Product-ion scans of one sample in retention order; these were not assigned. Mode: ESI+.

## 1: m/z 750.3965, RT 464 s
88.1083 ... 365 / 333.0742 ... 326 / 387.2075 ... 318 / 442.2951 ... 310 / 685.4389 ... 310 /
688.5141 ... 357 / 693.3530 ... 373 / 695.3534 ... 429 / 709.3798 ... 10000 / 710.3759 ... 3003 /
711.3821 ... 2462 / 712.3894 ... 612

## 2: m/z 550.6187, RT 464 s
109.0916 ... 215 / 176.0762 ... 201 / 214.1187 ... 174 / 218.1858 ... 243 / 249.1736 ... 181 /
263.2005 ... 167 / 274.2128 ... 208 / 298.3472 ... 1229 / 313.1840 ... 868 / 424.9873 ... 215 /
439.2039 ... 174 / 547.3730 ... 188 / 548.6221 ... 222 / 550.6234 ... 10000

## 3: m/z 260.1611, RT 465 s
146.0565 ... 980 / 147.0707 ... 1495 / 159.0639 ... 670 / 160.0592 ... 850 / 161.0514 ... 721 /
162.0560 ... 619 / 175.0621 ... 4434 / 176.0626 ... 876 / 186.0781 ... 1417 / 188.0662 ... 2500 /
189.0834 ... 1005 / 200.1130 ... 696 / 258.1797 ... 748 / 260.1642 ... 10000

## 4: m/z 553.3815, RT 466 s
298.3507 ... 619 / 299.3508 ... 369 / 313.1802 ... 10000 / 314.1844 ... 1758 / 315.1822 ... 320 /
550.6238 ... 5557 / 551.6295 ... 3318 / 553.3857 ... 819

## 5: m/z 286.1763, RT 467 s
117.0684 ... 670 / 158.0565 ... 734 / 159.0678 ... 972 / 175.0616 ... 7300 / 176.0680 ... 1943 /
186.0545 ... 5073 / 187.0517 ... 950 / 188.0673 ... 1447 / 198.0896 ... 691 / 201.0813 ... 1188 /
203.0908 ... 713 / 240.2303 ... 756 / 284.1602 ... 713 / 286.1783 ... 10000

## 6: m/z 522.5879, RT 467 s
225.0463 ... 488 / 244.0888 ... 569 / 268.1670 ... 504 / 269.3060 ... 439 / 270.3214 ... 634 /
271.1921 ... 439 / 271.3126 ... 390 / 298.3419 ... 1626 / 368.1208 ... 374 / 481.4375 ... 374 /
482.3330 ... 504 / 519.3996 ... 781 / 520.4329 ... 390 / 522.5947 ... 10000

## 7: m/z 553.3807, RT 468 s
298.3458 ... 1198 / 299.3479 ... 638 / 313.1773 ... 3567 / 314.1890 ... 736 / 550.6245 ... 10000 /
551.6299 ... 4189 / 553.3878 ... 596

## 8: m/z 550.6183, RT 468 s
177.1100 ... 181 / 180.0936 ... 538 / 263.2037 ... 447 / 286.1793 ... 520 / 298.3455 ... 1782 /
299.3448 ... 411 / 313.1852 ... 1245 / 314.1766 ... 254 / 465.2411 ... 211 / 481.3961 ... 205 /
492.4513 ... 230 / 511.4149 ... 242 / 548.6210 ... 308 / 550.6265 ... 10000

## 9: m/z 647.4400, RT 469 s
195.9872 ... 411 / 213.0665 ... 423 / 253.0732 ... 470 / 286.1443 ... 858 / 322.1698 ... 764 /
341.2080 ... 435 / 350.1483 ... 493 / 423.1941 ... 540 / 479.2504 ... 411 / 499.2928 ... 411 /
535.3300 ... 1621 / 536.3350 ... 846 / 604.7062 ... 411 / 647.4490 ... 10000

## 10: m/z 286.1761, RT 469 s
147.0665 ... 1081 / 158.0647 ... 1227 / 159.0680 ... 1497 / 174.0571 ... 915 / 175.0609 ... 3223 /
184.0717 ... 1788 / 186.0542 ... 5488 / 187.0548 ... 2286 / 188.0666 ... 4324 / 189.0711 ... 1060 /
201.0759 ... 873 / 202.0840 ... 831 / 284.3325 ... 873 / 286.1800 ... 10000

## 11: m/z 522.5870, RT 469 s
123.1172 ... 4406 / 267.0412 ... 2381 / 270.3058 ... 7619 / 271.3128 ... 2739 / 286.1771 ... 3216 /
298.3446 ... 6071 / 320.1429 ... 3333 / 385.1791 ... 2858 / 467.1817 ... 2977 / 481.3322 ... 2739 /
483.3493 ... 2858 / 485.3761 ... 4167 / 519.3975 ... 10000 / 520.3995 ... 3690

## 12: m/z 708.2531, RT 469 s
301.0233 ... 634 / 317.0396 ... 684 / 335.0670 ... 600 / 383.0861 ... 1383 / 417.1176 ... 709 /
433.1219 ... 825 / 495.2641 ... 608 / 651.2174 ... 1566 / 653.2031 ... 908 / 667.2383 ... 10000 /
668.2414 ... 3657 / 669.2299 ... 6484 / 670.2345 ... 1625 / 685.2438 ... 767

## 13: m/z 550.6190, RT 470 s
184.9572 ... 792 / 286.1846 ... 2000 / 298.3504 ... 10000 / 299.3533 ... 2225 / 313.1733 ... 679 /
316.0282 ... 1094 / 379.1488 ... 1283 / 472.9591 ... 1207 / 513.0604 ... 868 / 547.3117 ... 717 /
548.4755 ... 906 / 548.6143 ... 1245 / 548.7587 ... 1207 / 548.9980 ... 943

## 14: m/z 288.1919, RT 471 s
145.0521 ... 651 / 146.0578 ... 1077 / 147.0693 ... 1537 / 159.0664 ... 1436 / 174.0502 ... 864 /
175.0633 ... 10000 / 176.0710 ... 976 / 184.0872 ... 494 / 186.0555 ... 5666 / 187.0581 ... 1346 /
188.0730 ... 3266 / 201.0836 ... 539 / 202.0890 ... 561 / 286.1805 ... 8763

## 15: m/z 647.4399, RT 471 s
130.1679 ... 4571 / 147.0370 ... 4715 / 170.0896 ... 4287 / 185.0872 ... 5429 / 213.0727 ... 7428 /
229.0714 ... 4715 / 260.1700 ... 5000 / 286.1436 ... 10000 / 311.0845 ... 6145 / 423.2025 ... 7147 /
479.2632 ... 5429 / 535.3248 ... 8004 / 537.3392 ... 4287 / 589.4283 ... 7428

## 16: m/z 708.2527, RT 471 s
157.0968 ... 776 / 270.1861 ... 711 / 299.0281 ... 927 / 343.0463 ... 1121 / 383.0859 ... 840 /
384.1047 ... 991 / 590.2643 ... 797 / 651.2010 ... 2091 / 653.2045 ... 797 / 667.2399 ... 10000 /
668.2431 ... 4785 / 669.2233 ... 2069 / 670.2360 ... 2803 / 687.2598 ... 733

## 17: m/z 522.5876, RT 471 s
179.9720 ... 327 / 204.1009 ... 359 / 271.3188 ... 343 / 286.1712 ... 327 / 298.3539 ... 1274 /
309.1314 ... 425 / 333.1375 ... 409 / 336.1575 ... 343 / 363.2219 ... 425 / 479.3503 ... 261 /
518.3292 ... 392 / 520.4335 ... 359 / 522.5934 ... 10000

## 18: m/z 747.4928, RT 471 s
159.0763 ... 1276 / 205.0887 ... 1320 / 215.0632 ... 1499 / 223.0923 ... 3064 / 233.0804 ... 4429 /
234.0888 ... 1991 / 251.0925 ... 10000 / 252.0949 ... 1163 / 269.0996 ... 5303 / 309.1538 ... 1208 /
463.2290 ... 1902 / 632.4153 ... 1298 / 687.4835 ... 1991 / 744.5473 ... 2439

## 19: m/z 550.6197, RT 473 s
103.0529 ... 167 / 130.1531 ... 238 / 286.1733 ... 199 / 287.1770 ... 161 / 296.3280 ... 180 /
298.3504 ... 1364 / 299.3544 ... 617 / 313.1765 ... 283 / 329.2046 ... 154 / 359.9970 ... 167 /
381.1490 ... 148 / 400.3371 ... 193 / 548.3540 ... 193 / 550.6276 ... 10000

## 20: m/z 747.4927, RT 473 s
187.0766 ... 1921 / 189.0924 ... 1335 / 205.0849 ... 1661 / 233.0823 ... 4609 / 251.0927 ... 5620 /
252.0972 ... 1335 / 269.1008 ... 6484 / 270.1054 ... 1775 / 403.2049 ... 1124 / 572.3978 ... 1189 /
687.4810 ... 1547 / 744.5441 ... 1335 / 745.5460 ... 2573 / 747.5008 ... 10000

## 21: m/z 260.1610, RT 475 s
146.0567 ... 3184 / 147.0707 ... 1054 / 154.0593 ... 466 / 159.0487 ... 730 / 161.0517 ... 629 /
172.0768 ... 811 / 174.0608 ... 669 / 175.0614 ... 10000 / 176.0644 ... 912 / 186.0549 ... 912 /
188.0735 ... 608 / 202.0838 ... 507 / 219.1286 ... 487 / 258.1479 ... 892

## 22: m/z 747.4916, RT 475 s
117.0684 ... 3857 / 177.0929 ... 2851 / 205.0851 ... 3353 / 233.0837 ... 3074 / 251.0876 ... 5199 /
269.1042 ... 8884 / 270.1099 ... 2291 / 308.1564 ... 2627 / 463.2305 ... 2347 / 575.3560 ... 2347 /
580.2761 ... 3408 / 688.5240 ... 2572 / 744.5377 ... 10000 / 745.5278 ... 5028

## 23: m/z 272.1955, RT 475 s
155.0658 ... 918 / 159.0699 ... 6328 / 160.0706 ... 854 / 172.0757 ... 3955 / 173.0817 ... 2120 /
175.0546 ... 1044 / 184.0754 ... 2500 / 186.0581 ... 1234 / 188.0701 ... 1013 / 204.1095 ... 918 /
255.2476 ... 854 / 270.1860 ... 4019 / 270.3162 ... 949 / 272.1977 ... 10000

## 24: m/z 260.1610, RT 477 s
146.0605 ... 2065 / 147.0626 ... 3742 / 148.0747 ... 871 / 159.0665 ... 3484 / 161.0690 ... 903 /
175.0618 ... 10000 / 176.0693 ... 1871 / 186.0513 ... 1613 / 186.1822 ... 1290 / 187.0554 ... 1710 /
188.0719 ... 4001 / 189.0730 ... 2097 / 202.0755 ... 1032 / 258.1489 ... 1581

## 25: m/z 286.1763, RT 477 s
91.0466 ... 1577 / 130.0590 ... 2026 / 146.0604 ... 4325 / 159.0710 ... 1712 / 172.0741 ... 2793 /
175.0657 ... 10000 / 176.0756 ... 1937 / 183.0725 ... 1757 / 186.0565 ... 9553 / 187.0612 ... 3425 /
188.0704 ... 5227 / 189.0779 ... 2163 / 202.0900 ... 2118 / 284.3384 ... 1892

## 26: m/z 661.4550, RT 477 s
179.0694 ... 4164 / 207.0623 ... 2756 / 225.0775 ... 6705 / 243.0824 ... 2595 / 322.1200 ... 2704 /
325.0898 ... 2433 / 437.2169 ... 6218 / 438.2185 ... 3945 / 466.4945 ... 2433 / 549.3477 ... 10000 /
550.3511 ... 3136 / 601.4568 ... 5407 / 658.5036 ... 2595 / 659.5051 ... 3785

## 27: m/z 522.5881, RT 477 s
242.1716 ... 2714 / 266.2406 ... 3430 / 270.3120 ... 10000 / 271.3087 ... 7570 / 298.3497 ... 9284 /
299.3593 ... 2714 / 385.1678 ... 4572 / 389.4203 ... 3286 / 391.1076 ... 2714 / 438.1248 ... 3715 /
483.4276 ... 3571 / 507.6898 ... 6285 / 519.3317 ... 2858 / 520.7999 ... 4143

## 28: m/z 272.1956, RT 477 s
146.0649 ... 617 / 159.0698 ... 2371 / 160.0703 ... 1753 / 173.0768 ... 1493 / 175.0637 ... 844 /
184.0741 ... 3928 / 185.0789 ... 2695 / 186.0653 ... 1980 / 194.1094 ... 942 / 200.1051 ... 942 /
214.0825 ... 1071 / 270.1862 ... 2338 / 270.3047 ... 454 / 272.1980 ... 10000

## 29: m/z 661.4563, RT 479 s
161.0580 ... 624 / 179.0686 ... 1561 / 189.0512 ... 531 / 207.0676 ... 1176 / 225.0775 ... 4480 /
243.0877 ... 804 / 377.1961 ... 505 / 489.3246 ... 1077 / 549.3405 ... 1356 / 601.4441 ... 1248 /
602.4531 ... 691 / 603.4432 ... 515 / 658.5091 ... 948 / 661.4655 ... 10000

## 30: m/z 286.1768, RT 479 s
146.0608 ... 822 / 147.0699 ... 1167 / 154.0679 ... 519 / 159.0605 ... 447 / 175.0614 ... 4668 /
176.0793 ... 706 / 186.0564 ... 5723 / 187.0578 ... 937 / 188.0759 ... 1440 / 189.0754 ... 519 /
192.0635 ... 447 / 240.2226 ... 519 / 259.1844 ... 475 / 286.1786 ... 10000

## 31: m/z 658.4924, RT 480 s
133.0639 ... 732 / 161.0580 ... 1342 / 162.0651 ... 787 / 179.0711 ... 865 / 190.0547 ... 765 /
207.0690 ... 754 / 225.0769 ... 10000 / 226.0815 ... 654 / 243.0904 ... 1086 / 377.1872 ... 599 /
489.3132 ... 1519 / 546.3691 ... 820 / 549.3346 ... 1187 / 601.4465 ... 1841

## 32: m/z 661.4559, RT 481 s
151.0737 ... 804 / 161.0573 ... 1415 / 179.0692 ... 964 / 207.0656 ... 2009 / 225.0739 ... 9922 /
377.1921 ... 2267 / 379.1849 ... 804 / 489.3099 ... 1527 / 546.3680 ... 820 / 549.3341 ... 1897 /
601.4419 ... 1785 / 658.5051 ... 1962 / 659.4969 ... 2170 / 661.4632 ... 10000

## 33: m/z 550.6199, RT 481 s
195.0600 ... 253 / 274.1392 ... 184 / 298.3451 ... 1949 / 299.3470 ... 414 / 300.9371 ... 246 /
322.1529 ... 184 / 509.3262 ... 161 / 522.4572 ... 154 / 548.2947 ... 215 / 548.6010 ... 161 /
548.8023 ... 376 / 548.9517 ... 192 / 550.6255 ... 10000

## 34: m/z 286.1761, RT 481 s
146.0581 ... 1666 / 147.0648 ... 1067 / 159.0644 ... 1166 / 174.0523 ... 1166 / 175.0601 ... 5366 /
176.0715 ... 1300 / 184.0735 ... 1350 / 186.0542 ... 7183 / 188.0657 ... 2167 / 189.0797 ... 1216 /
200.0726 ... 1033 / 202.0875 ... 750 / 203.0506 ... 700 / 286.1779 ... 10000

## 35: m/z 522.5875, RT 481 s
85.1011 ... 671 / 270.3132 ... 1646 / 298.3512 ... 952 / 299.3470 ... 952 / 519.4739 ... 390 /
520.2740 ... 671 / 522.5950 ... 10000

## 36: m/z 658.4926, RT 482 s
179.0662 ... 1321 / 197.0771 ... 1124 / 207.0818 ... 2107 / 210.1178 ... 955 / 225.0756 ... 10000 /
226.0802 ... 983 / 337.2209 ... 899 / 434.2309 ... 1039 / 489.3179 ... 1770 / 531.5146 ... 927 /
549.3435 ... 1910 / 576.3768 ... 899 / 601.4463 ... 1882 / 658.4968 ... 3342

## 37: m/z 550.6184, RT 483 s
159.0759 ... 238 / 286.1839 ... 174 / 287.1444 ... 238 / 298.3451 ... 1764 / 298.8179 ... 174 /
299.3491 ... 375 / 465.2406 ... 265 / 479.3559 ... 247 / 485.3616 ... 174 / 507.2714 ... 274 /
509.4415 ... 210 / 548.6033 ... 283 / 548.7322 ... 155 / 550.6248 ... 10000

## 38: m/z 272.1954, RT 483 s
145.0493 ... 580 / 159.0716 ... 1500 / 168.0790 ... 980 / 172.0753 ... 1840 / 175.0629 ... 1260 /
183.0631 ... 560 / 184.0716 ... 2620 / 185.0804 ... 1140 / 186.0940 ... 1400 / 188.0556 ... 580 /
198.0537 ... 720 / 200.1245 ... 800 / 270.1819 ... 3359 / 272.1990 ... 10000

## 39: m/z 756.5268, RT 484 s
94.0632 ... 5408 / 214.1376 ... 4917 / 229.0759 ... 5571 / 256.1276 ... 7046 / 274.1333 ... 6231 /
302.1437 ... 5898 / 320.1562 ... 6718 / 351.7242 ... 5898 / 447.2560 ... 5898 / 472.2679 ... 8359 /
532.2690 ... 6558 / 554.4163 ... 5408 / 584.3925 ... 10000 / 644.4176 ... 6885

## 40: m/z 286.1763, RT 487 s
142.0630 ... 1160 / 146.0587 ... 2900 / 147.0647 ... 2344 / 159.0676 ... 1415 / 175.0603 ... 5615 /
184.0694 ... 1091 / 186.0546 ... 6265 / 187.0578 ... 998 / 188.0697 ... 2505 / 198.0894 ... 905 /
200.0732 ... 1926 / 213.1125 ... 1044 / 216.1006 ... 1252 / 286.1781 ... 10000

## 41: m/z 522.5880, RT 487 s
195.1043 ... 314 / 198.1342 ... 414 / 239.2431 ... 357 / 260.1793 ... 457 / 266.1664 ... 371 /
270.3094 ... 1214 / 296.3326 ... 457 / 298.3513 ... 1186 / 299.3452 ... 471 / 460.3858 ... 343 /
484.3785 ... 457 / 519.0240 ... 457 / 519.3548 ... 386 / 522.5945 ... 10000

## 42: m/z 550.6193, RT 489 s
109.0986 ... 133 / 296.3263 ... 128 / 298.3491 ... 1077 / 299.3468 ... 167 / 301.8563 ... 239 /
360.9656 ... 244 / 367.1316 ... 194 / 463.2639 ... 178 / 477.1126 ... 111 / 487.3446 ... 111 /
502.3173 ... 117 / 548.5006 ... 172 / 548.5967 ... 294 / 550.6263 ... 10000

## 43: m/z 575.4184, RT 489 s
130.1560 ... 451 / 351.1788 ... 478 / 371.1853 ... 221 / 385.1795 ... 230 / 463.2981 ... 2617 /
464.3071 ... 504 / 495.1288 ... 221 / 509.3561 ... 239 / 527.4238 ... 195 / 535.2992 ... 292 /
535.4172 ... 239 / 572.3756 ... 221 / 573.4472 ... 239 / 575.4261 ... 10000

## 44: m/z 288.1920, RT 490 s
79.0562 ... 723 / 146.0611 ... 827 / 147.0622 ... 1839 / 158.0568 ... 1033 / 175.0613 ... 5993 /
184.0739 ... 868 / 186.0554 ... 6800 / 187.0569 ... 1405 / 188.0709 ... 1922 / 189.0801 ... 1447 /
200.0656 ... 847 / 203.1003 ... 579 / 269.1810 ... 744 / 286.1830 ... 10000

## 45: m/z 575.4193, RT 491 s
181.0420 ... 184 / 351.1751 ... 729 / 352.1631 ... 192 / 374.1852 ... 207 / 376.1871 ... 215 /
399.0369 ... 315 / 419.1473 ... 177 / 433.1871 ... 284 / 459.3611 ... 184 / 463.3015 ... 2917 /
464.3082 ... 1251 / 518.3567 ... 253 / 573.4169 ... 322 / 575.4262 ... 10000

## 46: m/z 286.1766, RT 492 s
146.0602 ... 516 / 147.0657 ... 620 / 158.0484 ... 561 / 175.0612 ... 3687 / 176.0650 ... 767 /
184.0771 ... 501 / 186.0538 ... 4233 / 187.0589 ... 590 / 188.0725 ... 782 / 189.0709 ... 501 /
200.0681 ... 974 / 202.0837 ... 914 / 240.2401 ... 649 / 286.1772 ... 10000

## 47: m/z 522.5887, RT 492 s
268.3027 ... 10000 / 270.3146 ... 7397 / 271.3269 ... 4384 / 298.3484 ... 3151 / 299.3580 ... 3151 /
463.4001 ... 2603 / 475.4145 ... 2876 / 481.3468 ... 3426 / 482.3470 ... 2740 / 483.4115 ... 3837 /
519.8202 ... 4246 / 520.3322 ... 3287 / 520.5067 ... 3973

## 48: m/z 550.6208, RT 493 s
181.0502 ... 131 / 279.1638 ... 113 / 286.1832 ... 185 / 287.1472 ... 126 / 288.2248 ... 149 /
297.3351 ... 153 / 298.3471 ... 1115 / 299.3545 ... 361 / 366.1292 ... 131 / 368.1200 ... 181 /
455.4476 ... 122 / 491.4034 ... 113 / 510.4334 ... 122 / 550.6256 ... 10000

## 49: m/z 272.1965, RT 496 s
147.0596 ... 1533 / 148.0973 ... 2336 / 159.0625 ... 8172 / 160.0822 ... 1971 / 172.0756 ... 10000 /
173.0781 ... 3212 / 175.0712 ... 2043 / 177.0418 ... 2263 / 184.0757 ... 7518 / 185.0795 ... 5547 /
188.0641 ... 2043 / 198.0894 ... 2043 / 202.0836 ... 1898 / 270.1893 ... 4890

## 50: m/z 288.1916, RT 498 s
131.0856 ... 1153 / 146.0606 ... 1758 / 147.0677 ... 2103 / 156.0756 ... 1874 / 159.0665 ... 1326 /
175.0614 ... 7520 / 184.0773 ... 1009 / 186.0554 ... 10000 / 187.0590 ... 2162 / 188.0665 ... 2507 /
189.0741 ... 1326 / 200.0684 ... 1009 / 202.0898 ... 1989 / 286.1808 ... 8213

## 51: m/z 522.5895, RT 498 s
130.1604 ... 886 / 155.9402 ... 545 / 258.1566 ... 637 / 270.3170 ... 1136 / 271.3185 ... 795 /
298.3557 ... 614 / 298.8293 ... 614 / 299.3474 ... 1114 / 311.1290 ... 864 / 460.1955 ... 773 /
481.3403 ... 568 / 519.3447 ... 773 / 519.8431 ... 614 / 522.5946 ... 10000

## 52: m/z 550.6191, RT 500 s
99.0741 ... 76 / 121.9533 ... 82 / 239.0865 ... 88 / 244.1295 ... 82 / 260.1600 ... 88 /
292.0919 ... 79 / 296.3336 ... 296 / 297.3314 ... 161 / 298.3462 ... 1075 / 299.3491 ... 110 /
512.3969 ... 135 / 527.3807 ... 63 / 548.3387 ... 129 / 550.6262 ... 10000

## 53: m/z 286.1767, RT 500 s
146.0649 ... 1653 / 147.0703 ... 1680 / 159.0636 ... 2196 / 168.0840 ... 1059 / 175.0598 ... 5247 /
176.0686 ... 1240 / 185.0752 ... 879 / 186.0530 ... 10000 / 187.0604 ... 2791 / 188.0697 ... 3075 /
189.0780 ... 1576 / 198.0936 ... 956 / 202.0785 ... 1447 / 284.3332 ... 1240

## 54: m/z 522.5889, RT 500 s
122.1293 ... 797 / 268.2933 ... 591 / 271.3086 ... 668 / 298.3431 ... 1311 / 299.3371 ... 874 /
332.1473 ... 514 / 390.2381 ... 900 / 522.5931 ... 10000

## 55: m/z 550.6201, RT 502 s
133.0855 ... 89 / 135.0042 ... 86 / 229.1579 ... 95 / 296.3364 ... 182 / 298.3462 ... 1335 /
299.3534 ... 557 / 331.2201 ... 68 / 502.5597 ... 114 / 505.6080 ... 83 / 509.3845 ... 86 /
547.4302 ... 71 / 548.3056 ... 77 / 548.6154 ... 111 / 550.6265 ... 10000

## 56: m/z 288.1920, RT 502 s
146.0600 ... 615 / 147.0636 ... 357 / 159.0688 ... 731 / 162.0564 ... 332 / 174.0571 ... 341 /
175.0622 ... 3745 / 176.0673 ... 723 / 186.0522 ... 3015 / 187.0654 ... 399 / 188.0731 ... 972 /
189.0732 ... 457 / 199.0959 ... 307 / 286.1792 ... 5117 / 288.1954 ... 10000

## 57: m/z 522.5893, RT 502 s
85.1012 ... 895 / 270.3186 ... 1252 / 271.3185 ... 649 / 298.3508 ... 1276 / 299.3323 ... 425 /
362.0439 ... 447 / 383.1428 ... 716 / 385.2167 ... 537 / 437.2701 ... 470 / 481.4102 ... 470 /
522.5965 ... 10000

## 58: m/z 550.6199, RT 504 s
213.0850 ... 550 / 226.0804 ... 569 / 296.3387 ... 968 / 297.3214 ... 531 / 298.3479 ... 10000 /
299.3498 ... 2959 / 350.0289 ... 607 / 436.0977 ... 664 / 495.2274 ... 531 / 511.4458 ... 778 /
545.0314 ... 645 / 547.4739 ... 569 / 548.4030 ... 854 / 548.6134 ... 1461

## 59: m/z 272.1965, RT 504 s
92.0587 ... 308 / 159.0629 ... 1788 / 160.0766 ... 601 / 168.0782 ... 939 / 170.0893 ... 352 /
172.0760 ... 1451 / 174.0945 ... 381 / 175.0569 ... 616 / 184.0772 ... 2288 / 185.0850 ... 1422 /
188.0690 ... 396 / 207.0524 ... 352 / 270.1891 ... 2419 / 272.1992 ... 10000

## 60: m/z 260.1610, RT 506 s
128.0459 ... 533 / 130.0734 ... 490 / 134.0582 ... 476 / 146.0590 ... 1311 / 147.0670 ... 4165 /
158.0633 ... 994 / 159.0657 ... 1369 / 162.0480 ... 821 / 175.0612 ... 10000 / 176.0689 ... 1758 /
186.0554 ... 2076 / 188.0703 ... 2363 / 200.0868 ... 519 / 254.1599 ... 490

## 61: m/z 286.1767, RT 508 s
146.0603 ... 634 / 147.0669 ... 1082 / 159.0683 ... 1024 / 174.0517 ... 965 / 175.0625 ... 5234 /
176.0708 ... 575 / 185.0871 ... 585 / 186.0542 ... 3274 / 187.0578 ... 936 / 188.0681 ... 1257 /
198.0925 ... 1365 / 202.0879 ... 712 / 203.0821 ... 624 / 286.1803 ... 10000

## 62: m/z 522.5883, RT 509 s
216.0825 ... 4750 / 270.3105 ... 10000 / 285.9580 ... 3001 / 298.3391 ... 6001 / 299.3535 ... 5624 /
365.3018 ... 3250 / 439.4323 ... 3001 / 475.4083 ... 3125 / 483.3798 ... 3001 / 496.3066 ... 3375 /
519.2966 ... 3001 / 519.4177 ... 3874 / 520.3566 ... 2126

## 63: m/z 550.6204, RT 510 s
286.1655 ... 87 / 296.3332 ... 156 / 297.3281 ... 145 / 298.3475 ... 1333 / 299.3642 ... 209 /
326.3773 ... 79 / 375.1992 ... 77 / 410.7084 ... 82 / 413.4774 ... 79 / 507.0996 ... 79 /
512.3955 ... 92 / 538.6664 ... 85 / 548.6041 ... 188 / 550.6276 ... 10000

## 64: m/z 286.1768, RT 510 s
146.0620 ... 1702 / 147.0658 ... 1702 / 159.0707 ... 1373 / 174.0525 ... 986 / 175.0614 ... 10000 /
186.0551 ... 7622 / 187.0551 ... 1219 / 189.0746 ... 793 / 198.0889 ... 1141 / 200.0705 ... 1199 /
201.0732 ... 735 / 202.0930 ... 716 / 284.2093 ... 793 / 286.1805 ... 9517

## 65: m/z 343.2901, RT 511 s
159.0439 ... 596 / 183.1691 ... 1192 / 220.8873 ... 320 / 222.0636 ... 392 / 240.2307 ... 10000 /
241.2285 ... 1250 / 340.2245 ... 567

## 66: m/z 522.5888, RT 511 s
153.0879 ... 4182 / 206.0265 ... 4002 / 260.1799 ... 3820 / 263.9772 ... 5638 / 298.3446 ... 10000 /
372.9308 ... 3820 / 474.8871 ... 3637 / 519.4899 ... 4002

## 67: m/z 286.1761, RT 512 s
147.0662 ... 1785 / 159.0680 ... 1050 / 160.0698 ... 919 / 174.0494 ... 2126 / 175.0619 ... 5015 /
176.0682 ... 814 / 184.0737 ... 1076 / 186.0556 ... 7715 / 187.0499 ... 1917 / 188.0715 ... 2966 /
202.0783 ... 919 / 214.0860 ... 1207 / 231.1499 ... 1155 / 286.1773 ... 10000

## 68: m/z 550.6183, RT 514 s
111.0378 ... 2482 / 184.9655 ... 1862 / 296.3441 ... 1448 / 298.3483 ... 10000 / 299.3473 ... 4344 /
474.9565 ... 2482 / 506.9559 ... 1379 / 512.3810 ... 1448 / 534.6941 ... 2069 / 547.5150 ... 1379 /
548.3492 ... 1448 / 548.6068 ... 1034

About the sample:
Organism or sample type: Pseudomonas aeruginosa
Instrument: microTOF LC
Study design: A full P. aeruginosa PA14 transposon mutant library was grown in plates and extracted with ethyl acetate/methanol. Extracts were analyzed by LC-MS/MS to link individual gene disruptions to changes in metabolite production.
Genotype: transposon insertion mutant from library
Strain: PA14
Extract: ethyl acetate/methanol
Project: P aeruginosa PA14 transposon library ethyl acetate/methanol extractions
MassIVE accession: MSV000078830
